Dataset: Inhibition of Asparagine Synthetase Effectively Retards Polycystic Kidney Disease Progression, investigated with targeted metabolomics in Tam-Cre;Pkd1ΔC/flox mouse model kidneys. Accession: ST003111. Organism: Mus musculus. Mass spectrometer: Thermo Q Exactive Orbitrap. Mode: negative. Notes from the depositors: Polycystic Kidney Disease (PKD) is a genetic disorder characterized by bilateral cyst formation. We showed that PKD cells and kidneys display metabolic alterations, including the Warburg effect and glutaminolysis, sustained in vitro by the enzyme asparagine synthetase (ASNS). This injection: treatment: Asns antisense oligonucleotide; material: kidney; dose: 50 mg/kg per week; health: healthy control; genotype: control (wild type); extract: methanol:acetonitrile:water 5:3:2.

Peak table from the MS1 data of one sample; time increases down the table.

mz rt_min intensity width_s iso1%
84.009 1.34 6.3e4 38 -
85.004 1.34 1.5e5 3 -
94.981 1.35 1.1e5 7 -
93.021 1.35 9.2e4 6 -
92.025 1.35 1.0e5 40 -
111.020 1.35 5.5e4 36 -
75.009 1.36 3.7e5 2 3
101.024 1.36 1.1e5 28 -
72.993 1.36 1.0e5 32 -
106.041 1.36 1.0e5 15 -
114.020 1.36 7.2e4 42 -
97.041 1.36 2.1e5 8 -
99.020 1.36 1.5e5 2 -
87.009 1.37 8.3e4 44 -
127.001 1.38 2.5e5 2 -
177.968 1.38 1.7e5 1 -
85.004 1.39 1.5e5 4 -
75.009 1.39 4.0e5 3 -
113.036 1.39 1.7e5 21 -
141.017 1.40 5.6e5 3 -
134.895 1.40 1.9e5 4 -
216.854 1.41 6.2e4 39 -
75.009 1.43 3.4e5 5 -
72.009 1.43 2.0e5 4 -
134.895 1.43 2.5e5 2 -
94.981 1.44 1.0e5 2 -
78.919 1.44 4.2e5 5 -
121.030 1.44 9.0e4 5 -
96.970 1.45 9.4e4 10 -
127.001 1.46 2.5e5 4 -
109.041 1.46 1.2e5 1 -
121.030 1.47 9.1e4 2 -
134.895 1.47 1.6e5 2 -
103.004 1.47 6.8e4 39 -
194.906 1.47 2.9e5 12 -
201.026 1.47 1.9e5 24 -
85.004 1.49 1.4e5 2 -
120.032 1.49 1.3e5 22 5
94.981 1.50 1.1e5 3 -
97.041 1.50 2.1e5 4 -
93.021 1.50 1.0e5 12 -
98.025 1.51 3.3e5 7 -
117.929 1.51 1.8e5 51 -
121.030 1.51 9.5e4 1 -
117.019 1.51 7.6e4 51 -
94.981 1.51 1.1e5 1 -
126.965 1.52 5.3e5 6 -
187.010 1.52 1.1e5 18 -
121.030 1.52 9.2e4 2 -
98.025 1.53 3.1e5 2 -
127.001 1.53 2.7e5 1 -
72.009 1.53 2.0e5 6 -
94.981 1.53 1.0e5 13 -
74.025 1.54 3.4e5 10 -
80.917 1.56 4.5e5 17 -
98.025 1.56 3.5e5 2 -
134.047 1.56 5.6e4 16 -
75.009 1.57 3.6e5 7 -
86.025 1.57 1.8e5 2 -
89.024 1.57 1.8e5 2 -
97.041 1.57 2.0e5 4 -
115.051 1.58 3.2e5 7 -
113.036 1.58 1.6e5 4 -
109.041 1.58 1.1e5 4 -
89.024 1.59 1.8e5 1 -
121.030 1.59 1.0e5 4 -
74.025 1.59 3.2e5 1 -
99.020 1.59 1.6e5 4 -
312.095 1.60 5.6e4 7 -
194.906 1.61 2.8e5 7 -
85.004 1.61 1.4e5 8 -
174.955 1.61 1.1e5 6 -
326.111 1.61 7.7e4 9 14
86.025 1.61 1.9e5 5 -
97.041 1.63 1.9e5 1 -
74.025 1.64 3.2e5 4 -
113.036 1.64 1.8e5 3 -
99.020 1.64 1.4e5 3 -
120.032 1.64 1.3e5 6 -
72.993 1.64 9.0e4 9 -
75.009 1.65 4.0e5 3 2
85.004 1.65 1.7e5 6 -
89.024 1.65 1.7e5 4 -
80.917 1.65 4.7e5 4 -
126.965 1.66 5.3e5 6 -
89.024 1.66 1.8e5 1 -
121.030 1.68 1.1e5 3 -
98.025 1.69 3.3e5 2 -
84.009 1.69 6.7e4 17 -
113.036 1.70 1.7e5 2 -
75.009 1.70 3.5e5 2 -
72.009 1.70 2.0e5 12 -
89.024 1.70 2.0e5 4 -
74.025 1.71 3.2e5 1 -
115.051 1.71 3.2e5 4 -
440.739 1.72 1.2e5 1 60
661.613 1.72 3.8e5 1 41
391.571 1.72 1.6e5 1 -
784.150 1.72 1.4e5 1 -
113.036 1.73 1.5e5 2 -
